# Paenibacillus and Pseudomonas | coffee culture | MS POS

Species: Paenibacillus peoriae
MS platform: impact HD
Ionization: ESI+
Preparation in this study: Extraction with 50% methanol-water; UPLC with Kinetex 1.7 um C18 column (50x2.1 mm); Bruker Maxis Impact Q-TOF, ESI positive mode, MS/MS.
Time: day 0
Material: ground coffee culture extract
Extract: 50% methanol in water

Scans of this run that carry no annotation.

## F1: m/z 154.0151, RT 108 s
75.9672:6 93.9824:44 109.0099:5 109.0325:4 110.0168:14 111.9964:100 113.0018:4 126.0143:4 134.0217:17 135.0536:5 139.9977:6 152.0355:6 152.0717:10

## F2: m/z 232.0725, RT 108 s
94.0187:5 108.0000:6 109.0088:7 111.9961:4 122.0195:100 123.0234:8 134.0219:8 136.0366:4 144.0441:5 160.0406:5 172.0451:5 173.0518:4 176.0757:6 186.0606:8 187.0679:5 188.0416:12 188.0750:6 189.0468:4 200.0425:10 204.0778:4 215.0670:28 216.0387:11 216.0717:5 230.0580:5 230.0932:26 232.0724:71

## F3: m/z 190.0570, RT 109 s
80.0002:14 80.9839:100 107.0278:17 108.0007:51 111.9969:26 118.0257:18 120.0385:19 122.0198:39 132.0404:23 133.0131:23 134.0215:17 136.0371:15 144.0443:31 146.0234:40 147.0309:33 148.0394:17 150.0179:15 159.0336:14 160.0412:28 160.0657:15 161.0486:34 162.0565:32 164.0378:20 172.0438:16 174.0577:25 188.0404:23 188.0775:28 190.0564:96

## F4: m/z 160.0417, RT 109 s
79.9991:2 80.9842:10 88.9909:30 91.0070:2 92.0023:2 93.0104:11 98.9307:3 110.9879:12 115.0124:9 116.9921:8 117.0154:23 118.0222:6 130.0261:48 131.0307:9 132.0414:9 135.0065:7 143.0359:2 145.0402:7 146.0473:12 158.0623:4 160.0419:100

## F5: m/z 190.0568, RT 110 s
79.9979:14 80.9832:98 107.0299:25 108.0013:34 109.0078:15 111.9964:34 115.0115:16 118.0246:20 120.0387:13 122.0198:63 129.0522:12 132.0409:22 133.0138:20 136.0358:14 144.0437:36 146.0235:54 147.0319:53 148.0390:27 160.0432:30 160.0664:18 161.0490:42 162.0607:31 164.0373:21 172.0438:21 174.0582:21 188.0400:18 188.0768:36 190.0565:100

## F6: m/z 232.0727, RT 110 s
109.0089:11 110.0407:6 122.0196:81 123.0243:7 134.0210:16 144.0440:10 146.0229:6 151.0264:8 158.0616:6 160.0425:12 172.0444:8 176.0405:7 176.0757:6 186.0617:10 187.0685:7 188.0408:16 188.0775:11 189.0451:7 190.0565:7 200.0424:16 204.0744:6 214.0592:10 215.0685:36 216.0382:21 216.0726:9 230.0570:8 230.0935:48 232.0724:100

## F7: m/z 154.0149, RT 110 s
79.9989:5 80.9833:12 82.0158:5 93.9825:41 108.0008:5 108.0215:7 109.0081:7 109.0298:6 110.0163:22 111.9968:100 113.0005:5 121.0343:5 122.0419:7 123.0514:8 124.0331:7 125.0319:5 126.0153:7 134.0215:31 135.0217:4 135.0528:23 136.0386:6 137.0453:8 139.9968:5 152.0357:11 152.0717:56

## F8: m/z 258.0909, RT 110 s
98.0510:44 98.9299:15 108.0006:39 109.0069:8 116.9456:7 120.0395:6 121.9962:5 122.0191:42 123.0021:11 123.0268:5 126.0158:5 134.0223:6 136.0378:4 137.0214:66 138.0255:8 146.0244:6 148.0403:5 160.0412:5 162.0575:7 163.0054:11 186.0627:7 188.0416:13 228.0398:7 242.0573:9 243.0657:22 256.0740:6 256.1099:9 258.0918:100

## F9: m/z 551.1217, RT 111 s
163.0056:70 164.0092:7 195.0587:100 196.0618:11

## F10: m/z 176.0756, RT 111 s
106.0212:12 107.0291:20 120.0398:91 121.0438:9 132.0421:24 133.0498:6 134.0218:93 135.0255:8 148.0390:4 148.0759:5 174.0604:10 176.0758:100

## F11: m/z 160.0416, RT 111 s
78.9907:4 80.0005:4 80.9840:8 88.9909:35 92.0020:3 93.0104:10 98.9295:2 105.0246:6 110.9891:12 115.0125:9 116.9433:3 116.9915:11 117.0160:29 118.0230:9 130.0261:48 131.0305:11 132.0426:12 133.0372:4 134.0210:3 135.0056:7 142.0258:3 143.0224:2 144.9950:2 145.0403:12 146.0478:18 147.0303:3 158.0619:11 160.0419:100

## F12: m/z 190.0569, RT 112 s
80.9839:25 94.0187:11 104.0046:5 108.0013:11 109.0085:5 111.9969:7 118.0234:5 122.0192:100 123.0255:10 130.0273:5 132.0419:6 133.0133:5 136.0366:6 144.0450:10 145.0430:6 146.0230:12 147.0318:22 147.0541:6 148.0398:8 160.0412:14 161.0490:13 162.0572:21 164.0369:9 172.0430:6 173.0515:5 174.0580:6 188.0776:10 190.0563:44

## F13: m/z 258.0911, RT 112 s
98.0508:55 98.9293:12 99.0540:7 108.0013:42 109.0075:6 116.9436:9 121.9949:8 122.0194:46 123.0034:16 123.0246:6 134.0211:6 136.0368:9 137.0219:62 138.0252:9 148.0395:6 152.0714:10 160.0414:7 162.0580:5 163.0065:11 186.0613:8 188.0424:5 214.0620:6 228.0412:6 242.0593:8 243.0656:20 256.0781:8 256.1111:7 258.0911:100

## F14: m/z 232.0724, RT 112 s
108.0013:6 109.0095:6 110.0414:7 122.0194:42 123.0254:6 134.0215:8 144.0432:11 146.0237:6 151.0268:9 158.0619:6 160.0418:11 172.0424:8 173.0503:5 174.0609:7 186.0610:12 188.0416:18 188.0756:7 190.0563:6 200.0434:11 202.0579:6 204.0742:6 214.0597:12 215.0676:38 216.0387:13 216.0722:7 230.0583:11 230.0933:53 232.0728:100

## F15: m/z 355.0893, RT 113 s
116.9919:4 135.0060:16 144.9920:13 163.0056:100 164.0091:9

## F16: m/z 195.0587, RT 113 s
83.0108:6 110.0285:25 122.0555:4 123.0025:14 138.0286:100 139.0318:7 195.0590:34

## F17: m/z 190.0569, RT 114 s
80.9840:8 92.0039:4 94.0184:12 95.0035:14 106.0214:4 107.0291:26 108.0007:5 122.0196:42 125.0073:5 130.0260:5 131.0327:6 132.0399:5 144.0438:70 145.0489:14 146.0245:5 146.0583:5 147.0323:12 148.0384:5 160.0409:6 162.0575:10 172.0430:10 173.0488:5 187.0701:11 188.0772:100 190.0570:22

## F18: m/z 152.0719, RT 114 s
79.9999:3 80.9834:11 95.0114:2 96.0332:2 106.0201:2 107.0191:4 108.0001:1 108.0266:4 109.0324:3 110.0165:7 111.0245:2 111.9969:2 119.0205:2 120.0285:3 121.0355:10 122.0203:2 122.0422:4 123.0511:4 124.0360:7 133.0371:2 134.0220:10 134.0575:2 135.0267:2 135.0541:4 136.0369:3 137.0444:2 150.0566:3 152.0717:100

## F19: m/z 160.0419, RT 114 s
79.9999:6 80.9843:9 88.9911:64 93.0100:9 98.9300:9 106.0201:4 107.0070:4 110.9888:15 115.0112:7 116.9457:4 116.9916:17 117.0164:26 118.0239:9 119.0215:4 119.0446:4 120.0036:6 125.0077:4 130.0260:57 131.0300:10 132.0411:19 133.0144:5 133.0374:6 135.0056:17 144.0452:6 145.0393:16 146.0466:28 158.0623:14 160.0418:100

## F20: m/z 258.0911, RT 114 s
95.9977:10 98.0508:77 98.9298:26 108.0008:52 116.9449:18 120.0394:10 122.0198:50 123.0038:18 134.0218:9 134.9586:8 135.0051:8 136.0379:12 137.0219:53 146.0262:8 148.0394:10 152.0719:40 163.0059:19 186.0614:12 198.0266:8 200.0437:9 200.0754:8 202.0583:11 214.0590:8 242.0585:11 243.0661:16 256.0746:9 256.1140:15 258.0914:100

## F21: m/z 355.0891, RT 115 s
116.9916:5 135.0059:16 144.9920:13 163.0056:100 164.0091:9

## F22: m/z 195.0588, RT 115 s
83.0113:7 110.0282:22 123.0019:13 138.0284:100 139.0318:7 195.0590:31

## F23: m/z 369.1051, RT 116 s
116.9913:10 144.9921:60 145.9956:6 149.0243:8 163.0058:18 177.0237:100 178.0267:10

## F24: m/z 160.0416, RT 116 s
80.9835:5 88.9915:60 91.0077:6 92.0033:5 93.0098:14 98.9301:10 104.0054:5 105.0250:7 106.0211:8 107.0046:5 110.9887:9 115.0108:6 116.9430:6 116.9912:15 117.0164:35 118.0217:13 120.0024:15 130.0263:45 131.0275:10 132.0405:15 133.0137:7 134.0221:8 135.0051:22 145.0393:25 146.0480:49 147.0331:6 158.0635:10 160.0418:100

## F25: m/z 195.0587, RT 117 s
83.0113:7 108.9965:4 110.0280:22 123.0026:14 138.0285:100 139.0300:5 195.0589:32

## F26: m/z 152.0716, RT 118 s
79.9996:1 80.9838:10 81.9795:3 94.0184:1 96.0340:1 106.0218:1 107.0175:2 108.0354:3 109.0314:1 110.0169:3 110.0536:2 111.0245:2 111.9970:1 120.0275:2 121.0344:3 122.0436:3 123.0498:2 124.0358:7 124.0712:1 126.0148:1 134.0215:5 134.0580:2 135.0285:1 135.0537:3 136.0388:2 137.0447:1 150.0569:3 152.0718:100

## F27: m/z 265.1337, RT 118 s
72.0285:39 91.0072:14 95.9973:21 108.0006:12 120.0396:86 130.0257:23 132.0061:18 135.0054:18 135.0539:35 136.0370:17 144.9930:11 148.0405:12 157.0415:33 158.0257:47 161.0459:12 162.0569:11 163.0051:100 164.0083:11 166.0551:19 175.0552:40 176.0391:15 188.0402:11 207.0377:80 218.0923:13 221.1029:14 246.0885:11 263.1218:14 265.1352:20

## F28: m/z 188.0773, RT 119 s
94.0185:8 95.0026:10 107.0292:24 125.0068:5 130.0261:3 131.0341:5 144.0442:62 145.0498:10 146.0586:2 158.0619:4 160.0787:4 172.0436:7 188.0773:100

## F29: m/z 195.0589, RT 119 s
83.0113:5 110.0280:25 123.0024:12 138.0285:100 139.0313:6 195.0590:29

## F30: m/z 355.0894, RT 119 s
116.9919:5 135.0057:15 144.9918:13 163.0056:100 164.0091:9

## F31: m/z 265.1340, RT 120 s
72.0283:28 95.9976:22 108.0008:9 109.0075:11 120.0396:58 122.0203:10 123.0281:9 130.0259:33 132.0057:29 135.0060:15 135.0535:35 136.0383:15 144.9922:15 148.0407:13 150.0553:10 157.0411:28 158.0256:32 162.0582:18 163.0051:100 175.0548:38 176.0398:10 190.0575:10 207.0374:70 208.0406:11 218.0896:12 246.0902:11 263.1218:13 265.1364:12

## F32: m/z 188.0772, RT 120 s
94.0184:9 95.0027:10 107.0291:25 125.0066:4 130.0258:4 131.0338:4 144.0441:64 145.0497:11 158.0620:4 160.0780:3 172.0437:7 173.0509:3 188.0772:100

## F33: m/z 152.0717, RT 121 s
79.9995:2 80.9844:8 92.0037:2 93.0092:2 94.0183:2 95.9979:2 106.0208:3 107.0266:4 108.0019:2 108.0378:4 109.0338:3 110.0164:12 110.0539:3 111.0239:4 111.9975:4 121.0344:2 122.0197:5 122.0444:2 124.0351:8 125.0304:2 126.0163:3 134.0222:19 134.0586:3 135.0278:3 135.0537:4 136.0365:2 150.0557:7 152.0719:100

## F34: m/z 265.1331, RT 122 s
95.9984:21 120.0396:35 122.0190:17 130.0262:29 132.0069:13 134.0215:18 135.0048:23 135.0536:50 136.0372:15 148.0394:17 157.0421:40 158.0265:28 160.0440:14 162.0571:21 163.0054:89 164.0091:10 174.0600:10 175.0548:23 176.0742:10 190.0560:12 204.0732:10 207.0380:100 208.0410:13 218.0921:17 246.0866:13 263.1183:14 263.1526:12 265.1347:11

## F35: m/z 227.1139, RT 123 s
86.0122:48 86.0483:28 114.0126:27 120.0396:43 121.0257:27 133.0483:19 134.0222:24 135.0552:23 136.0375:27 136.0727:36 147.0657:20 148.0754:22 151.0408:23 152.0328:22 159.0216:29 164.0747:89 170.0366:26 179.0880:31 180.0710:36 184.0455:21 185.0507:20 185.0757:23 186.0611:19 190.0929:51 199.1154:33 200.0434:32 215.0673:64 227.1138:100

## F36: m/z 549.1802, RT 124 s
163.0058:28 195.0590:100 196.0620:11

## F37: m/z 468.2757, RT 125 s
129.0625:5 130.0479:6 138.0277:5 147.0769:11 163.0058:7 181.0667:25 195.0589:100 196.0611:8 209.0657:16 260.1754:5 466.2008:7 468.2760:25

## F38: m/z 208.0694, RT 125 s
91.0070:25 118.0233:5 119.0078:61 120.0086:4 122.0183:6 125.0310:6 126.0159:4 134.0217:12 136.0369:7 138.0179:4 146.0241:7 147.0080:100 147.0538:4 148.0116:9 148.0389:11 150.0543:7 151.0279:9 152.0350:5 160.0409:6 162.0581:9 164.0374:7 164.0732:14 178.0556:5 190.0569:4 192.0734:4 206.0556:8 206.0898:8 208.0695:6

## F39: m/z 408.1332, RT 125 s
138.0278:4 195.0589:100 196.0616:10 217.0433:8 232.0487:27 241.0543:39 320.0919:18 406.1422:5 406.1770:6

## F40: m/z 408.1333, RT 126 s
138.0290:5 195.0591:100 196.0624:11 204.0349:6 217.0436:15 223.0428:4 232.0484:37 241.0542:48 320.0910:23 406.1765:7

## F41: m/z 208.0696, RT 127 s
91.0070:29 108.0001:6 110.0168:5 119.0078:67 120.0094:6 122.0205:8 132.0412:6 134.0216:12 136.0361:7 138.0170:8 146.0243:10 147.0077:100 147.0550:6 148.0116:11 148.0394:15 150.0203:5 150.0568:12 151.0274:16 152.0332:7 160.0420:9 162.0577:11 164.0372:9 164.0737:5 178.0551:5 190.0576:8 206.0540:9 206.0914:6 208.0692:12

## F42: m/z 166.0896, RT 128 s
67.9968:6 95.9984:100 97.0018:5 121.0343:5 122.0204:4 122.0438:10 123.0272:7 123.0525:4 124.0358:6 136.0389:6 148.0401:5 164.0740:6 166.0898:24

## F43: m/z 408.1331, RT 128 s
138.0287:6 195.0587:100 196.0614:11 204.0342:5 217.0433:21 223.0421:5 232.0482:44 235.0555:6 241.0540:63 320.0914:29 406.1720:7

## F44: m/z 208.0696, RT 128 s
91.0069:23 119.0077:66 120.0074:8 122.0190:12 125.0298:13 132.0409:7 134.0215:15 136.0377:9 138.0180:16 146.0229:15 147.0082:100 147.0328:11 148.0122:8 148.0398:27 150.0560:10 151.0278:16 160.0419:14 162.0206:10 162.0568:16 163.0285:8 164.0379:9 164.0748:16 178.0541:12 188.0423:9 190.0558:11 206.0542:14 206.0892:23 208.0711:14

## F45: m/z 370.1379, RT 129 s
138.0283:5 147.0080:100 148.0117:10 176.0386:4 177.0233:4 195.0590:39 196.0623:4 208.0696:12

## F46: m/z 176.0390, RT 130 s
80.0002:6 80.9839:12 103.0100:5 105.0265:8 106.0212:10 107.0288:18 108.0009:100 109.0069:9 118.0230:7 120.0397:84 121.0445:6 126.0155:7 126.9867:5 130.0245:7 131.0323:5 132.0423:22 133.0139:27 133.0488:7 134.0217:91 135.0242:9 144.0437:5 146.0237:18 147.0315:18 148.0397:20 148.0752:7 160.0405:4 174.0591:14 176.0392:44

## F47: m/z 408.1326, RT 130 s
195.0588:100 196.0624:13 204.0348:7 210.0506:5 217.0435:20 223.0430:6 232.0483:43 235.0570:5 241.0542:65 320.0916:26 406.1766:8

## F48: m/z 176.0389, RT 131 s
80.9843:9 91.0071:5 93.0232:5 103.0103:6 105.0036:5 105.0246:7 106.0215:11 107.0289:16 108.0010:57 109.0081:6 118.0229:10 120.0396:91 121.0445:5 126.0150:5 126.9871:5 132.0421:23 133.0135:25 133.0480:6 134.0215:100 135.0251:6 144.0440:6 146.0239:14 147.0315:25 148.0394:22 148.0766:6 160.0401:4 174.0600:14 176.0391:47

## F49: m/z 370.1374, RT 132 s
86.0475:5 138.0281:15 144.9917:7 147.0080:96 147.0392:5 148.0116:11 176.0389:7 177.0236:13 195.0588:100 196.0616:12 197.0997:7 208.0700:11 368.1418:6

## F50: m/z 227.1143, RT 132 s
86.0467:9 120.0398:19 121.0346:16 122.0435:12 134.0443:21 135.0526:16 136.0613:43 137.0691:93 147.0555:15 148.0632:30 149.0719:100 150.0757:14 153.0673:10 158.0615:11 161.0730:42 162.0817:8 163.0898:84 165.0691:17 172.0439:8 173.0745:9 179.0881:19 185.0777:10 191.0885:68 193.0681:10 200.0800:9 209.1003:23 215.0667:18 227.1157:31

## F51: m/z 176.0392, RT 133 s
79.9999:6 80.9846:6 91.0059:8 105.0252:5 106.0204:11 107.0289:21 108.0009:49 109.0062:5 118.0231:13 119.0304:6 120.0398:88 121.0435:7 125.0069:7 126.9863:5 130.0259:8 131.0321:6 132.0413:28 133.0138:24 133.0476:8 134.0217:100 135.0262:5 144.0444:5 146.0235:13 147.0316:36 148.0392:25 160.0425:5 174.0600:15 176.0390:51
